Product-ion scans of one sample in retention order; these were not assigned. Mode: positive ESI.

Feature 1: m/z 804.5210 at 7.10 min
mz,intensity
133.087,35
169.044,28
199.145,29
272.097,30
278.168,29
283.174,28
301.832,28
311.223,28
319.221,28
343.214,28
349.177,28
565.295,27
685.840,30
689.478,54
702.541,45
703.542,69
704.539,66
707.491,999
708.495,382
709.495,99
723.452,43
802.596,31

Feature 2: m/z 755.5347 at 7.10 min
mz,intensity
111.120,69
175.115,79
186.956,75
190.123,79
225.074,72
233.065,85
291.185,72
326.268,85
348.256,75
371.249,85
405.229,131
427.210,193
641.486,88
642.514,72
658.511,999
659.513,481
660.511,239
663.466,979
664.468,92
734.319,72
748.562,75
753.425,92

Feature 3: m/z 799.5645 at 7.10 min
mz,intensity
131.069,50
166.043,52
177.113,47
220.014,50
234.053,52
338.106,52
340.120,52
381.947,52
399.314,57
407.312,50
471.234,78
534.095,54
623.263,52
685.506,68
702.533,999
703.539,300
704.542,120
707.493,858
708.503,66
751.022,47
795.500,59
797.478,66

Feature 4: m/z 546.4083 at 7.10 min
mz,intensity
112.080,124
194.121,107
295.688,111
364.207,107
364.700,116
494.842,107
495.342,257
497.319,219
498.334,129
508.343,193
529.359,107
534.881,446
535.386,510
535.884,236
537.361,287
537.870,137
543.347,146
543.396,836
543.899,999
544.338,133
544.401,485
544.905,189

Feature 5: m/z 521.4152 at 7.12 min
mz,intensity
102.066,161
133.085,222
177.090,123
177.111,133
285.279,175
333.193,195
359.206,144
406.254,130
415.262,130
470.852,212
472.826,335
475.304,178
475.812,127
479.344,130
504.364,144
512.872,999
513.372,787
513.878,387
515.347,503
515.855,301
516.353,209
518.320,137

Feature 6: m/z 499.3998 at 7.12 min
mz,intensity
102.068,123
124.081,108
133.084,117
177.090,120
221.141,103
285.273,105
333.189,167
359.254,114
384.239,120
392.757,202
395.231,126
421.194,129
448.340,117
450.812,100
453.296,129
490.857,999
491.359,718
491.861,149
493.336,375
493.841,360
494.340,129
497.357,132

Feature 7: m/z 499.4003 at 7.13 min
mz,intensity
102.068,119
133.086,119
141.114,44
177.087,80
177.112,82
285.273,50
392.751,68
393.257,75
397.929,46
421.196,65
439.209,58
448.829,49
450.811,46
481.342,71
482.340,57
490.859,999
491.358,506
491.863,130
492.362,60
493.336,478
493.834,155
494.856,46

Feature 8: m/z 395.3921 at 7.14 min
mz,intensity
95.083,319
105.070,622
107.086,524
128.062,401
131.087,434
133.101,696
141.114,278
145.099,909
147.117,582
149.135,344
155.081,336
159.117,999
174.133,409
185.131,548
199.148,295
213.160,459
241.194,442
248.241,287
275.273,737
283.243,287
290.288,295
301.281,278

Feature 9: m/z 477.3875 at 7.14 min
mz,intensity
102.065,94
133.084,148
177.114,107
210.122,96
213.108,94
230.161,71
231.118,68
265.168,62
331.198,78
362.223,162
370.737,91
371.741,87
373.209,194
375.215,68
413.294,73
441.323,116
468.845,999
469.346,707
469.853,260
470.349,196
471.323,620
471.826,230

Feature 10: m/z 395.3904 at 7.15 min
mz,intensity
105.069,352
107.086,283
109.099,170
117.070,245
131.085,536
133.100,446
145.101,999
147.117,399
157.102,298
159.117,980
161.132,269
173.133,302
185.131,172
187.147,161
199.149,236
201.164,408
241.195,272
247.238,250
255.212,559
275.276,326
289.287,210
301.287,269

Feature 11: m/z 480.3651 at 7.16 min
mz,intensity
133.086,302
162.991,177
221.138,166
265.172,182
283.173,187
359.208,161
371.234,234
373.211,182
373.717,172
375.198,172
439.167,182
440.331,166
468.843,562
469.347,999
469.846,390
471.324,942
471.827,827
472.321,452
477.355,796
477.861,333
478.362,500
478.862,276

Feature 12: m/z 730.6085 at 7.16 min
mz,intensity
131.090,534
135.080,488
165.061,465
168.104,650
173.153,906
191.113,557
227.129,581
238.831,465
249.200,720
289.232,813
298.158,511
337.104,511
338.117,488
397.218,604
433.235,581
437.320,511
507.386,488
678.462,534
713.539,511
714.540,999
726.522,534
727.454,581

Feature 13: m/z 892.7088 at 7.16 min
mz,intensity
125.065,365
165.094,380
166.066,349
195.111,349
196.076,396
211.091,380
223.163,349
265.165,602
269.261,333
285.279,365
311.760,412
325.276,428
341.257,365
457.327,872
529.313,333
613.331,333
726.977,333
796.543,555
829.495,333
875.629,999
876.635,619
878.656,333

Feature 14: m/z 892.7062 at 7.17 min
mz,intensity
133.086,982
177.112,386
178.114,456
219.117,421
227.200,578
228.225,421
285.285,877
327.206,421
329.302,403
360.189,473
387.179,386
441.271,561
446.192,456
451.305,386
457.331,999
466.217,421
596.263,456
875.625,894
876.628,841
877.631,684
888.579,421
889.551,456

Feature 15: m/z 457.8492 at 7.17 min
mz,intensity
133.086,302
177.111,102
199.132,180
241.252,146
254.144,92
330.240,119
340.708,95
349.215,146
351.202,211
351.708,136
352.193,92
410.198,99
446.830,965
447.337,381
447.836,306
448.326,132
449.307,999
449.812,431
450.307,160
450.812,109
455.342,112
455.844,381

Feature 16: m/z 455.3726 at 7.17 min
mz,intensity
133.087,102
265.158,87
285.276,83
298.165,94
333.188,78
340.205,85
348.722,208
349.226,99
351.200,80
351.698,78
400.323,73
417.334,154
418.340,163
427.303,92
438.322,139
446.831,999
447.334,527
447.831,227
449.308,390
449.810,281
450.313,146
453.336,76

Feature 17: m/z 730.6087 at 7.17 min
mz,intensity
108.092,405
115.110,556
154.050,303
170.092,303
173.152,999
191.144,303
276.155,316
289.235,392
311.285,303
336.864,329
378.300,329
407.304,493
415.227,468
417.896,316
507.368,341
659.466,316
677.474,329
695.432,316
713.546,708
714.538,392
723.829,316
724.867,316

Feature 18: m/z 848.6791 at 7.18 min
mz,intensity
133.085,379
159.113,149
161.114,248
177.114,254
215.122,143
241.256,137
258.254,149
265.158,155
275.026,180
285.280,143
302.859,143
311.288,149
328.200,137
329.307,199
537.312,149
635.379,155
736.151,161
808.024,192
831.603,999
832.610,441
841.558,143
845.585,161

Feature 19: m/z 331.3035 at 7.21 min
mz,intensity
95.086,154
105.032,198
106.035,70
109.100,154
123.119,64
125.129,64
137.136,101
149.060,999
150.064,158
165.164,97
185.870,74
199.176,67
206.086,80
227.052,84
239.236,463
257.249,151
295.194,67
313.273,640
314.277,225
315.275,67
316.276,70
317.200,74

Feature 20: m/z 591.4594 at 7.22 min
mz,intensity
105.065,19
107.087,18
123.115,18
147.115,22
159.116,22
199.148,23
211.145,18
227.123,19
304.260,51
308.151,18
393.357,21
399.238,74
400.243,39
411.362,999
412.365,339
412.422,22
413.368,51
414.369,23
429.372,146
430.376,28
572.386,17
589.421,50

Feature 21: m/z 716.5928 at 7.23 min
mz,intensity
133.085,521
177.111,296
197.230,155
210.125,101
241.257,148
285.279,198
300.211,159
309.190,121
329.304,222
353.217,163
354.218,132
359.224,152
496.782,105
503.305,171
523.439,105
619.437,124
699.464,109
699.525,999
700.531,470
701.537,202
710.497,113
714.368,132

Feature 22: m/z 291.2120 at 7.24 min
mz,intensity
103.054,150
105.034,33
105.069,32
117.034,39
118.040,111
121.029,38
130.045,29
131.053,32
133.064,182
135.074,29
143.082,30
161.060,999
161.158,33
162.060,102
163.066,54
171.022,29
178.061,74
178.991,33
179.070,403
180.073,90
229.874,32
273.177,32

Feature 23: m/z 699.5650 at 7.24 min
mz,intensity
107.053,346
133.086,999
177.112,884
191.105,410
201.119,346
221.138,525
241.252,794
265.166,487
267.174,397
269.253,500
285.279,973
286.284,448
299.818,333
329.306,653
399.251,359
406.297,359
436.369,359
459.269,448
503.301,410
601.923,333
655.494,461
681.455,333

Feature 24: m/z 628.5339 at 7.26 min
mz,intensity
125.096,172
127.112,103
128.154,112
133.087,276
177.112,336
221.138,99
283.261,642
284.265,181
285.276,108
309.191,155
311.301,112
329.310,116
389.185,99
394.352,99
404.956,103
415.256,194
520.151,108
567.462,116
611.474,999
612.477,456
622.391,207
626.461,159

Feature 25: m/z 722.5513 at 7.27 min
mz,intensity
117.092,442
133.091,519
142.085,442
211.135,461
221.141,519
311.288,461
315.203,557
333.182,519
337.105,538
347.226,461
386.464,480
452.742,461
465.219,576
528.312,519
561.369,480
583.050,461
685.507,461
715.775,442
716.802,442
718.541,461
719.563,999
720.495,461

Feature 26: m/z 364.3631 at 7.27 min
mz,intensity
133.084,500
141.160,524
151.100,824
165.074,549
227.133,524
243.107,450
305.275,500
322.177,575
347.314,999

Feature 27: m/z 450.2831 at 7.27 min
mz,intensity
93.070,20
101.062,20
123.021,20
133.087,53
137.061,27
143.080,19
143.108,19
151.093,16
205.191,24
239.147,122
253.082,20
271.257,20
293.218,19
369.298,999
370.301,272
371.305,27
407.320,19
431.360,16
433.202,19
436.364,20
447.291,23
448.310,18

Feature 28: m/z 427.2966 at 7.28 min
mz,intensity
97.100,48
107.072,51
133.086,375
134.086,44
151.096,917
152.099,38
153.097,38
198.117,40
199.145,40
215.036,42
241.141,38
247.205,38
251.175,42
279.222,42
285.283,59
347.314,999
348.317,196
349.318,82
364.284,42
411.168,101
412.178,112
427.296,82

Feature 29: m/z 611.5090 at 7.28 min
mz,intensity
117.096,194
133.084,999
155.027,186
177.110,440
199.117,201
221.138,470
241.250,231
269.248,224
274.147,186
283.261,768
284.261,567
285.279,686
286.284,418
311.234,186
311.291,365
316.970,186
329.309,656
330.304,186
393.200,209
415.257,813
608.883,455
609.390,440

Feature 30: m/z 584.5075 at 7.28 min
mz,intensity
131.071,73
133.086,182
141.113,189
177.111,135
197.226,91
199.120,70
205.089,67
221.138,70
283.262,524
285.281,236
311.307,78
327.207,99
329.304,101
330.313,67
353.219,83
371.223,262
372.240,83
456.816,86
567.446,999
568.452,296
575.885,112
582.475,75

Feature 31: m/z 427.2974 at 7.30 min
mz,intensity
133.085,214
141.162,47
151.096,999
203.148,42
233.041,59
233.119,51
241.262,45
261.144,53
285.279,76
300.194,45
334.304,42
347.317,988
348.319,312
369.129,70
370.128,62
384.193,78
386.199,47
390.316,55
395.261,64
406.329,42
411.166,59
427.300,144

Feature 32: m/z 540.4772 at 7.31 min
mz,intensity
133.086,125
151.093,30
177.112,114
221.139,55
229.145,32
239.145,53
241.250,103
252.131,30
265.165,80
283.265,42
285.279,110
287.142,36
327.200,298
329.303,54
457.349,76
479.396,48
505.371,43
507.372,39
523.421,999
524.422,330
525.427,59
538.417,32

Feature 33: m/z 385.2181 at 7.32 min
mz,intensity
120.063,433
124.082,201
137.126,142
143.084,179
159.113,142
171.061,164
205.026,142
219.216,194
272.068,999
273.074,261
291.308,149
301.159,149
317.221,201
321.068,149
368.393,149
369.214,142
382.402,157
383.275,940

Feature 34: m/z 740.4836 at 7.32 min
mz,intensity
105.033,60
203.072,48
204.081,132
205.082,38
232.077,654
233.080,166
234.080,22
250.086,999
251.090,231
252.091,31
268.094,24
311.298,38
362.210,303
363.217,79
378.295,28
379.238,294
380.242,83
381.251,34
384.193,372
393.216,27
397.198,22
737.476,27

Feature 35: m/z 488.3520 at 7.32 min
mz,intensity
124.990,37
125.134,27
131.047,30
133.085,56
149.128,31
177.115,43
195.123,170
196.126,29
219.133,27
227.129,31
243.237,41
254.140,31
303.285,31
333.211,31
369.225,27
387.137,29
391.343,999
392.345,332
393.342,88
408.363,73
453.333,33
455.333,59

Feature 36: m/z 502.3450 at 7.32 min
mz,intensity
101.062,74
107.077,80
109.102,60
112.088,183
141.113,999
141.139,60
142.116,89
149.123,69
177.092,60
179.140,57
203.078,72
271.065,60
289.167,60
296.184,63
325.192,63
354.330,72
357.220,63
397.148,103
405.362,57
417.161,66
417.709,57
481.149,60

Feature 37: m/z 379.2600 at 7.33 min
mz,intensity
103.073,12
105.032,50
107.048,13
157.028,21
176.095,12
177.069,53
178.058,12
178.076,28
203.073,58
204.082,109
205.082,26
206.046,12
207.081,12
211.069,13
232.077,201
233.078,39
250.086,999
251.090,257
295.258,15
334.157,29
335.183,12
362.223,14

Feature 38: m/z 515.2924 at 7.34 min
mz,intensity
125.098,289
142.938,241
151.145,253
155.096,277
161.025,277
177.091,469
220.914,241
223.195,253
253.202,289
263.240,301
278.224,277
283.263,999
284.267,289
293.678,253
377.196,542
391.172,421
391.345,265
409.186,253
436.397,963
443.169,253
513.358,506
513.407,253

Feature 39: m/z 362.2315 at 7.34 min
mz,intensity
88.033,74
105.034,307
133.087,92
149.024,70
151.095,70
152.102,70
163.076,999
164.078,92
175.044,89
176.059,52
177.062,118
178.076,55
203.066,89
204.080,329
205.077,52
232.076,185
233.083,67
250.085,459
251.092,63
266.251,70
345.239,70
347.301,133

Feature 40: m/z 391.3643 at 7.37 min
mz,intensity
107.070,79
111.117,54
117.087,50
127.152,57
128.152,48
133.085,349
141.161,44
143.073,50
149.022,129
149.130,57
151.096,85
177.111,139
182.127,61
195.123,999
196.123,67
197.230,119
227.205,81
251.045,44
285.280,57
295.259,270
296.262,63
377.253,46

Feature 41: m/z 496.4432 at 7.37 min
mz,intensity
89.060,82
125.138,42
127.152,58
133.086,125
177.111,95
195.123,103
221.140,53
239.231,69
252.117,43
283.175,310
283.265,436
284.178,51
284.265,103
285.178,60
285.277,134
286.285,45
329.307,63
413.328,341
414.331,137
479.394,999
480.398,166
481.391,53

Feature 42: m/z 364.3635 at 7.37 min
mz,intensity
91.054,48
97.101,38
99.113,42
126.141,40
133.084,319
134.094,50
135.101,50
151.097,999
152.101,90
162.134,38
163.075,48
187.154,36
193.197,46
197.224,65
243.095,55
285.274,73
311.262,38
329.303,42
347.096,44
347.314,609
348.320,162
349.323,76

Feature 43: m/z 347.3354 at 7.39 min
mz,intensity
111.118,150
113.132,77
119.088,91
127.148,80
129.056,62
131.060,91
133.085,541
139.150,80
141.163,143
150.933,84
151.096,999
152.100,66
153.107,95
163.985,70
197.224,73
241.253,59
247.233,73
261.102,73
265.250,73
275.277,102
280.014,77
282.692,77

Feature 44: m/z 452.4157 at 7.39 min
mz,intensity
111.122,60
116.982,60
133.086,208
177.113,116
186.144,62
197.230,60
215.114,65
238.917,62
239.149,571
241.150,60
241.251,60
255.088,62
273.022,84
283.265,84
286.281,60
329.307,70
391.347,68
399.326,89
401.319,62
435.368,999
436.371,227
437.369,92

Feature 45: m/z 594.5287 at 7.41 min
mz,intensity
124.082,88
145.121,999
146.125,128
188.099,73
190.120,70
217.179,207
218.179,131
247.221,70
263.146,70
280.161,70
289.236,268
290.239,158
301.275,76
309.277,225
310.281,88
313.321,76
389.330,73
501.290,73
577.463,143
578.458,73
578.503,91
581.455,85

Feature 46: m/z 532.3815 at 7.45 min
mz,intensity
112.086,66
119.085,90
124.082,61
133.085,111
141.116,156
142.937,63
155.069,63
239.150,95
309.278,201
310.283,98
329.315,92
435.367,999
436.371,520
437.369,85
452.395,452
453.013,63
453.402,82
454.403,74
507.483,61
513.367,90
530.332,61
530.856,61

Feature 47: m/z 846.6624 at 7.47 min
mz,intensity
100.079,49
133.084,63
145.936,45
260.120,44
283.263,999
284.182,53
284.265,253
288.160,44
305.216,47
311.295,55
319.172,47
566.420,45
675.926,44
829.586,65
830.588,44
836.082,47
843.603,63
843.987,44
844.087,136
844.476,47
844.589,77
845.085,79

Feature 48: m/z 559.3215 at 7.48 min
mz,intensity
111.081,224
129.984,215
142.936,276
177.110,250
188.103,301
211.120,250
240.120,250
251.150,215
265.247,233
276.155,233
299.178,215
309.278,999
310.278,250
361.208,250
399.333,250
411.304,215
455.338,241
479.334,267
479.396,336
480.427,818
549.378,224
556.387,258

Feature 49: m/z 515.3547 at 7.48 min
mz,intensity
117.960,75
158.099,82
177.090,147
177.111,188
178.090,79
188.102,75
195.125,89
197.223,99
221.137,175
226.056,82
239.149,599
240.146,86
241.258,86
257.073,82
285.276,92
309.275,103
353.728,79
377.190,113
435.368,999
436.368,397
437.375,103
513.355,92

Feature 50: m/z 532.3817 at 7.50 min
mz,intensity
133.088,76
165.125,40
177.116,59
188.100,41
221.141,38
239.149,73
240.152,50
265.255,46
309.280,352
310.282,82
313.279,40
355.342,40
435.368,999
436.370,387
437.375,76
438.374,46
452.394,470
453.398,125
454.404,44
457.355,47
528.363,41
529.996,40

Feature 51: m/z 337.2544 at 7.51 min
mz,intensity
235.134,999
259.118,825
285.255,868
316.065,912
319.279,868

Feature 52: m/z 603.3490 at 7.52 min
mz,intensity
142.938,999
149.016,197
185.081,245
195.060,257
239.088,233
243.128,215
265.104,269
283.115,239
303.236,245
359.166,173
407.090,215
441.319,479
442.321,323
455.331,239
483.365,928
485.373,227
499.359,317
500.356,203
523.349,185
523.422,162
524.452,634
525.461,209

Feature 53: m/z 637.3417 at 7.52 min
mz,intensity
104.066,137
117.070,165
141.075,143
147.117,480
159.079,137
163.016,223
175.015,211
177.108,148
182.095,137
183.083,160
221.047,148
239.044,148
298.161,217
337.024,999
338.025,274
393.097,143
469.128,154
501.376,165
581.244,856
582.248,188
583.238,148
634.423,177

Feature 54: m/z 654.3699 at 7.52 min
mz,intensity
105.069,43
107.871,50
121.103,54
133.088,63
144.080,47
147.118,133
156.894,56
175.014,76
227.043,60
239.048,56
243.155,54
261.108,45
311.300,83
337.023,355
338.024,101
393.085,115
525.186,56
581.240,67
637.173,54
637.303,999
638.309,323
639.309,124

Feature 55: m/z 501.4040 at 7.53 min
mz,intensity
123.045,547
124.079,571
133.098,523
161.118,500
164.102,500
177.118,761
190.169,523
191.177,547
245.135,523
257.179,523
285.245,523
295.982,523
309.281,666
310.279,666
351.201,595
393.192,571
439.354,571
463.302,547
482.376,999
483.389,523
490.311,523
498.405,523

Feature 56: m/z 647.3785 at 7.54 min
mz,intensity
124.097,73
142.937,143
221.078,112
239.088,98
243.119,152
265.105,140
283.115,188
287.147,138
309.140,101
337.106,163
391.281,81
523.355,79
527.390,999
528.398,202
530.398,84
543.375,185
559.275,90
567.391,149
567.443,84
568.383,76
569.491,76
645.414,124

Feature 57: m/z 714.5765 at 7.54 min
mz,intensity
176.103,44
177.089,51
177.112,58
221.138,54
243.155,68
283.264,999
284.267,325
285.267,50
313.306,50
337.100,45
377.197,53
545.400,62
589.430,51
619.503,77
697.508,153
698.507,162
702.996,86
703.494,156
711.502,173
712.008,141
712.497,73
713.019,82

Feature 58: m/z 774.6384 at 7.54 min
mz,intensity
133.086,424
157.086,217
177.108,228
209.054,217
214.138,239
299.296,261
325.145,217
335.082,239
339.295,228
352.253,217
397.176,261
458.300,239
493.278,239
509.855,228
547.327,217
600.187,228
677.475,304
678.474,326
691.351,217
695.443,250
757.566,999
772.477,261

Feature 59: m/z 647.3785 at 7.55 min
mz,intensity
142.938,165
151.036,71
177.047,69
195.067,110
237.068,102
239.088,218
265.102,133
283.117,120
287.149,208
309.128,147
337.100,112
391.276,106
435.302,75
479.339,71
523.355,75
527.392,999
528.394,214
529.401,96
543.385,194
567.381,80
567.444,139
568.474,175

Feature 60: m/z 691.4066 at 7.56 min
mz,intensity
133.087,88
142.936,129
155.108,72
177.112,84
195.058,84
221.072,124
239.085,194
241.106,79
265.104,132
287.147,77
309.131,153
365.138,72
527.391,117
549.485,74
571.418,999
572.420,244
573.417,84
587.424,74
590.433,210
591.435,136
681.979,86
689.486,268

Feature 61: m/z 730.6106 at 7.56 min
mz,intensity
133.086,216
177.115,118
227.131,105
265.164,80
271.166,65
338.110,65
397.228,70
441.267,80
612.878,70
615.450,126
630.501,85
633.453,999
634.460,479
635.470,108
647.338,83
649.435,120
669.516,83
695.466,78
713.539,349
714.541,93
715.551,105
725.007,110

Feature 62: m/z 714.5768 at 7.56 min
mz,intensity
133.084,186
141.114,84
177.093,70
177.108,65
283.263,602
284.268,169
285.268,123
377.202,65
441.312,59
579.341,76
589.430,192
590.434,59
633.451,216
702.988,61
703.516,87
704.002,87
711.421,61
711.505,705
712.007,999
712.511,388
712.778,70
713.010,234

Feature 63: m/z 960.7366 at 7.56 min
mz,intensity
91.054,103
99.044,113
107.090,118
123.116,103
199.158,108
224.153,103
234.144,98
260.146,103
308.249,113
309.277,999
310.284,314
455.228,118
459.293,103
529.414,124
576.472,124
588.299,124
651.241,113
827.355,108
887.542,144
942.998,103
944.651,124
958.625,154

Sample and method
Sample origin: Homo sapiens
Acquired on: maXis
This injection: material: skin swab
Study: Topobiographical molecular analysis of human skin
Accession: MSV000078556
